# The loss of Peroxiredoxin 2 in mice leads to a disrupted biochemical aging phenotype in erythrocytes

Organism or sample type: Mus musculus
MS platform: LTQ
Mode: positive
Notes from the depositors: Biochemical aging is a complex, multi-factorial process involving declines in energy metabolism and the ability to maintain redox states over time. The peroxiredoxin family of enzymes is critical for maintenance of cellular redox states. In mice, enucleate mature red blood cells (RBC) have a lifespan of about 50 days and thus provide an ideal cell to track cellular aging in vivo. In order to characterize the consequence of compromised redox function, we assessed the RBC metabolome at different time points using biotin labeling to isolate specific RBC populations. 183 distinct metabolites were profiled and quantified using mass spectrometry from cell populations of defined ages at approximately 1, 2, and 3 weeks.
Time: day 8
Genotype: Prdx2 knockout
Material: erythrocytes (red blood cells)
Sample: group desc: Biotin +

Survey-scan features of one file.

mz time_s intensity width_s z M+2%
737.6 340 4.9e4 7 1 -
743.8 340 3.6e4 4 1 -
413.7 340 2.0e4 2 1 -
708.7 340 1.5e4 5 - -
739.9 340 1.5e4 4 - -
303.3 340 1.1e4 3 - -
350.3 340 2.0e4 3 - -
742.5 340 1.8e4 4 - -
314.3 340 1.4e4 4 - -
250.2 340 1.2e4 3 - -
568.0 340 1.0e4 3 - -
554.4 340 9.9e3 3 - -
313.1 340 3.7e4 3 - -
501.6 340 2.1e4 3 - -
338.0 340 2.1e4 8 - -
844.6 340 2.0e4 6 - -
225.2 340 1.8e4 2 - -
424.6 340 1.6e4 3 - -
219.2 340 1.2e4 7 - -
230.2 340 1.2e4 5 - -
333.3 340 9.6e3 3 - -
329.4 341 5.2e4 2 - -
335.4 341 3.2e4 2 - -
363.2 341 3.0e4 4 - -
478.1 341 2.9e4 3 - -
297.2 341 2.4e4 4 - -
306.4 341 2.3e4 3 - -
490.2 341 2.2e4 5 - -
179.1 341 2.2e4 3 - -
398.2 341 2.1e4 2 - -
319.5 341 2.1e4 4 - -
378.3 341 2.1e4 4 - -
389.4 341 2.0e4 2 - -
386.3 341 1.9e4 4 - -
864.2 341 1.8e4 4 - -
327.3 341 1.8e4 4 - -
451.1 341 1.8e4 2 - -
496.2 341 1.7e4 3 - -
446.4 341 1.6e4 4 - -
100.3 341 1.5e4 4 - -
422.3 341 1.5e4 2 - -
679.6 341 1.5e4 4 - -
485.3 341 1.5e4 3 - -
295.3 341 1.4e4 3 - -
284.3 341 1.4e4 4 - -
902.1 341 1.3e4 4 - -
711.0 341 1.3e4 6 - -
309.3 341 1.2e4 5 - -
214.3 341 1.0e4 3 - -
296.3 341 1.0e4 4 - -
678.3 341 1.0e4 2 - -
265.1 341 1.0e4 3 - -
221.1 341 9.7e3 3 - -
356.3 341 6.4e4 3 - -
435.5 341 5.8e4 3 1 -
307.1 341 4.2e4 5 - -
282.3 341 3.8e4 3 - -
323.5 341 3.3e4 4 - -
801.6 341 2.9e4 3 - -
372.3 341 2.6e4 4 - -
357.3 341 2.6e4 4 - -
371.5 341 2.2e4 2 - -
349.4 341 2.2e4 4 - -
188.1 341 2.2e4 3 - -
379.3 341 2.1e4 3 - -
373.3 341 2.0e4 8 - -
720.4 341 1.9e4 4 - -
374.3 341 1.9e4 3 - -
877.9 341 1.8e4 2 - -
592.5 341 1.8e4 2 - -
308.2 341 1.8e4 4 - -
305.3 341 1.7e4 4 - -
377.3 341 1.6e4 4 - -
316.4 341 1.6e4 5 - -
286.2 341 1.5e4 4 - -
267.3 341 1.5e4 4 - -
513.1 341 1.3e4 4 - -
141.2 341 1.3e4 4 - -
774.4 341 1.3e4 7 - -
364.2 341 1.2e4 3 - -
916.4 341 1.2e4 4 - -
236.2 341 1.2e4 4 - -
460.3 341 1.1e4 4 - -
685.5 341 1.1e4 8 - -
287.9 341 1.1e4 4 - -
495.3 341 1.0e4 6 - -
765.4 342 3.9e4 5 - -
382.2 342 3.2e4 2 - -
361.4 342 2.9e4 3 - -
434.5 342 2.9e4 2 - -
826.3 342 2.5e4 4 - -
362.2 342 2.4e4 3 - -
857.4 342 2.3e4 5 - -
483.3 342 2.2e4 4 - -
342.4 342 2.1e4 2 - -
450.2 342 2.1e4 3 - -
904.3 342 2.0e4 4 - -
849.1 342 1.8e4 4 - -
341.3 342 1.7e4 5 - -
776.5 342 1.6e4 3 - -
347.3 342 1.6e4 5 - -
478.6 342 1.4e4 4 - -
842.3 342 1.4e4 2 - -
233.1 342 1.4e4 3 - -
376.2 342 1.3e4 4 - -
875.4 342 1.1e4 3 - -
143.2 342 1.0e4 4 - -
672.6 342 1.0e4 6 - -
290.2 342 1.0e4 4 - -
563.3 342 7.8e4 2 1 19
766.5 342 6.2e4 4 1 -
854.5 342 4.8e4 4 1 -
431.3 342 4.4e4 2 - -
482.2 342 3.7e4 3 - -
433.4 342 3.6e4 3 - -
432.3 342 2.6e4 4 - -
622.4 342 2.4e4 3 - -
447.3 342 2.3e4 3 - -
799.7 342 2.1e4 4 - -
428.0 342 2.0e4 2 - -
840.6 342 2.0e4 4 - -
850.2 342 1.8e4 6 - -
339.2 342 1.8e4 4 - -
849.8 342 1.7e4 2 - -
900.3 342 1.3e4 4 - -
775.6 342 1.1e4 7 - -
865.6 342 1.1e4 4 - -
772.6 342 4.7e4 4 1 -
753.8 342 3.7e4 3 - -
853.7 342 3.4e4 2 - -
890.2 342 2.8e4 4 1 -
825.5 342 2.4e4 5 - -
351.3 342 2.1e4 4 - -
512.2 342 1.8e4 3 - -
677.5 342 1.7e4 2 - -
481.1 342 1.7e4 3 - -
487.5 342 1.6e4 2 - -
670.7 342 1.6e4 3 - -
702.6 342 1.6e4 5 - -
532.5 342 1.5e4 2 - -
676.5 342 1.5e4 3 - -
663.5 342 1.3e4 1 - -
605.4 342 1.2e4 5 - -
591.5 342 1.2e4 6 - -
931.3 342 1.0e4 2 - -
926.7 342 1.0e4 3 - -
772.9 343 6.4e4 3 1 -
420.2 343 4.1e4 7 - -
771.7 343 4.0e4 2 - -
856.5 343 3.7e4 4 - -
346.2 343 2.8e4 4 - -
648.3 343 2.1e4 5 - -
750.7 343 2.1e4 4 - -
916.1 343 2.0e4 5 - -
878.7 343 1.4e4 6 - -
464.5 343 1.1e4 2 - -
691.4 343 1.1e4 2 - -
666.1 343 1.1e4 3 - -
785.6 343 4.5e4 8 - -
836.4 343 3.6e4 9 - -
492.2 343 3.1e4 2 - -
751.7 343 2.8e4 4 - -
778.4 343 2.5e4 3 - -
858.4 343 2.4e4 4 - -
845.5 343 2.0e4 7 - -
819.3 343 1.7e4 2 - -
504.4 343 1.7e4 7 - -
721.7 343 1.6e4 2 - -
787.9 343 1.5e4 5 - -
610.1 343 1.2e4 6 - -
813.4 344 7.7e4 4 1 -
801.8 344 6.3e4 3 - -
818.5 344 5.2e4 7 1 -
729.5 344 3.2e4 3 1 -
635.3 344 2.6e4 5 - -
533.4 344 2.2e4 4 - -
779.4 344 2.1e4 6 - -
633.6 344 2.0e4 2 - -
822.2 344 1.6e4 5 - -
651.5 344 1.0e4 5 - -
847.7 344 9.6e3 2 - -
802.3 344 4.5e4 5 1 -
384.3 344 3.9e4 6 - -
406.5 344 3.8e4 3 - -
546.5 344 3.8e4 3 - -
798.5 344 3.6e4 6 - -
860.5 344 2.2e4 6 - -
310.4 344 2.1e4 2 - -
750.3 344 1.8e4 5 - -
584.5 344 1.4e4 3 - -
270.4 344 1.2e4 5 - -
524.5 344 7.9e4 2 1 -
530.7 344 5.0e4 2 1 -
553.4 344 4.8e4 2 - -
540.3 344 1.6e4 2 - -
823.5 344 1.6e4 3 - -
895.8 344 1.2e4 3 - -
917.0 344 9.7e3 2 - -
547.5 345 7.9e4 2 - -
399.1 345 6.8e4 2 - -
531.2 345 3.2e4 2 - -
421.2 345 2.6e4 8 - -
498.3 345 2.6e4 4 - -
341.5 345 1.9e4 3 - -
545.5 345 1.8e4 2 - -
850.7 345 1.5e4 5 - -
862.5 345 1.1e4 3 - -
590.7 345 1.0e4 4 - -
718.4 345 6.8e4 8 1 -
793.5 345 6.2e4 6 - -
789.7 345 5.1e4 3 - -
368.2 345 4.7e4 3 - -
501.7 345 4.3e4 2 - -
412.7 345 2.3e4 6 - -
313.3 345 2.0e4 12 - -
513.4 345 1.1e4 7 - -
831.5 346 4.0e4 5 - -
830.6 346 3.6e4 5 - -
452.2 346 2.6e4 2 - -
306.4 346 1.8e4 5 - -
435.8 346 1.6e4 4 - -
857.8 346 1.6e4 4 - -
713.9 346 1.5e4 4 - -
806.6 346 5.9e4 7 - -
367.4 346 3.3e4 7 - -
346.1 346 2.7e4 2 - -
336.3 346 2.7e4 3 - -
127.2 346 1.6e4 7 - -
839.3 346 6.6e4 4 - -
410.4 346 6.0e4 4 - -
842.2 346 5.5e4 2 1 -
824.5 346 3.7e4 2 - -
425.4 346 3.2e4 3 - -
361.4 346 2.6e4 11 - -
345.2 346 2.6e4 4 - -
365.3 346 2.1e4 4 - -
848.6 346 1.9e4 8 - -
497.5 346 1.3e4 6 - -
520.5 346 1.1e4 3 - -
465.4 346 1.1e4 5 - -
439.4 347 6.4e4 3 - -
482.3 347 4.9e4 3 - -
344.0 347 4.7e4 3 - -
445.4 347 4.5e4 4 1 -
349.3 347 3.2e4 3 - -
229.2 347 3.0e4 4 - -
320.1 347 2.6e4 2 - -
389.3 347 2.6e4 9 - -
172.3 347 2.4e4 8 - -
236.1 347 2.4e4 6 - -
861.6 347 1.8e4 4 - -
215.2 347 1.7e4 10 - -
216.2 347 1.5e4 8 - -
366.4 347 1.4e4 9 - -
226.2 347 1.0e4 2 - -
825.0 347 6.0e4 2 - -
344.2 347 3.7e4 4 - -
232.1 347 2.5e4 5 - -
501.1 347 2.1e4 7 - -
376.4 347 2.0e4 3 - -
416.3 347 2.0e4 2 - -
364.3 347 2.0e4 3 - -
322.3 347 1.8e4 5 - -
333.3 347 1.7e4 4 - -
587.3 347 1.3e4 4 - -
508.4 347 1.1e4 6 - -
426.1 348 7.6e4 4 - -
826.0 348 7.5e4 2 - -
826.7 348 7.2e4 4 1 -
431.4 348 6.4e4 4 - -
428.1 348 3.8e4 5 - -
820.5 348 3.6e4 3 - -
821.5 348 3.1e4 7 - -
387.2 348 2.8e4 4 - -
423.3 348 2.1e4 11 - -
444.3 348 1.4e4 6 - -
326.4 348 1.3e4 8 - -
585.9 348 1.2e4 4 - -
433.3 348 5.3e4 4 - -
246.2 348 3.1e4 9 - -
835.8 348 3.1e4 3 - -
527.0 348 2.9e4 2 - -
849.5 348 2.5e4 5 1 -
298.3 348 2.0e4 11 - -
319.2 348 1.8e4 4 - -
496.2 348 1.7e4 9 - -
519.5 348 1.4e4 2 - -
153.2 348 1.4e4 12 - -
290.1 348 1.4e4 10 - -
481.4 348 1.4e4 3 - -
575.6 348 1.2e4 4 - -
678.5 348 1.1e4 5 - -
827.4 348 5.9e4 4 - -
467.3 348 4.7e4 3 1 21
383.4 348 3.5e4 10 - -
526.2 348 2.4e4 4 - -
854.2 348 2.2e4 4 1 -
163.2 348 1.6e4 14 - -
720.6 348 1.5e4 5 - -
378.2 348 1.5e4 4 - -
312.4 348 1.4e4 4 - -
162.1 348 1.4e4 7 - -
340.4 348 1.4e4 10 - -
608.6 348 1.2e4 2 - -
871.6 349 3.9e4 2 - -
382.3 349 2.6e4 4 - -
860.1 349 2.2e4 4 1 -
193.1 349 2.0e4 4 - -
532.3 349 1.9e4 4 - -
176.1 349 1.7e4 8 - -
243.0 349 1.7e4 2 - -
877.9 349 1.4e4 2 - -
437.2 349 1.4e4 4 - -
499.4 349 1.3e4 8 - -
194.1 349 1.3e4 4 - -
665.7 349 1.3e4 4 - -
418.5 349 7.6e4 9 - -
841.6 349 6.6e4 3 1 -
828.4 349 5.6e4 2 - -
409.3 349 4.8e4 5 - -
447.3 349 4.6e4 4 - -
825.5 349 4.5e4 4 - -
206.2 349 3.5e4 7 - -
853.5 349 3.4e4 7 - -
424.2 349 2.9e4 2 - -
342.2 349 2.2e4 3 - -
332.3 349 1.9e4 3 - -
259.2 349 1.8e4 9 - -
317.3 349 1.7e4 5 - -
802.4 349 1.7e4 2 - -
316.2 349 1.6e4 6 - -
852.4 349 1.6e4 8 - -
220.2 349 1.5e4 8 - -
118.2 349 1.3e4 6 - -
500.8 349 1.1e4 3 - -
146.2 349 1.1e4 10 - -
343.2 350 2.3e4 5 - -
502.2 350 2.1e4 3 - -
213.1 350 1.8e4 7 - -
286.3 350 1.7e4 11 - -
730.5 350 1.7e4 7 - -
304.2 350 1.6e4 9 - -
230.2 350 1.6e4 7 - -
479.2 350 1.6e4 4 - -
534.3 350 1.4e4 4 - -
649.3 350 1.2e4 11 - -
334.3 350 1.2e4 12 - -
249.2 350 1.1e4 8 - -
896.4 350 1.0e4 4 - -
165.0 350 5.0e4 15 - -
733.7 350 2.9e4 3 - -
856.0 350 2.4e4 2 - -
299.3 350 2.3e4 8 - -
273.2 350 2.0e4 10 - -
192.2 350 1.9e4 4 - -
258.2 350 1.8e4 8 - -
844.4 350 1.7e4 5 - -
348.3 350 1.6e4 5 - -
352.4 350 1.4e4 12 - -
292.2 350 1.2e4 7 - -
529.3 350 1.2e4 9 - -
214.2 350 1.2e4 8 - -
293.3 350 1.2e4 9 - -
180.2 350 7.5e4 6 - -
868.3 350 6.8e4 4 1 -
200.2 350 6.7e4 5 - -
369.5 350 4.9e4 3 - -
734.5 350 2.9e4 5 - -
190.2 350 2.3e4 7 - -
386.4 350 2.3e4 9 - -
239.2 350 2.2e4 8 - -
170.2 350 2.2e4 7 - -
124.1 350 2.0e4 7 - -
606.2 350 1.9e4 3 - -
858.6 350 1.8e4 7 - -
714.5 350 1.7e4 6 - -
231.3 350 1.7e4 11 - -
282.1 350 1.6e4 3 - -
228.2 350 1.5e4 8 - -
226.3 350 1.3e4 6 - -
686.6 350 1.2e4 5 - -
668.5 350 1.2e4 5 - -
677.4 350 1.1e4 7 - -
252.1 350 1.0e4 4 - -
692.8 350 9.6e3 3 - -
375.4 351 5.2e4 3 - -
208.2 351 3.8e4 15 - -
842.2 351 3.5e4 2 - -
822.7 351 3.2e4 10 - -
171.2 351 3.1e4 10 - -
212.1 351 3.0e4 3 - -
807.4 351 3.0e4 2 - -
478.1 351 2.3e4 3 - -
874.7 351 2.2e4 5 1 -
866.5 351 2.1e4 5 - -
247.2 351 2.0e4 7 - -
178.1 351 1.9e4 4 - -
373.4 351 1.8e4 5 - -
598.5 351 1.8e4 2 - -
261.2 351 1.7e4 6 - -
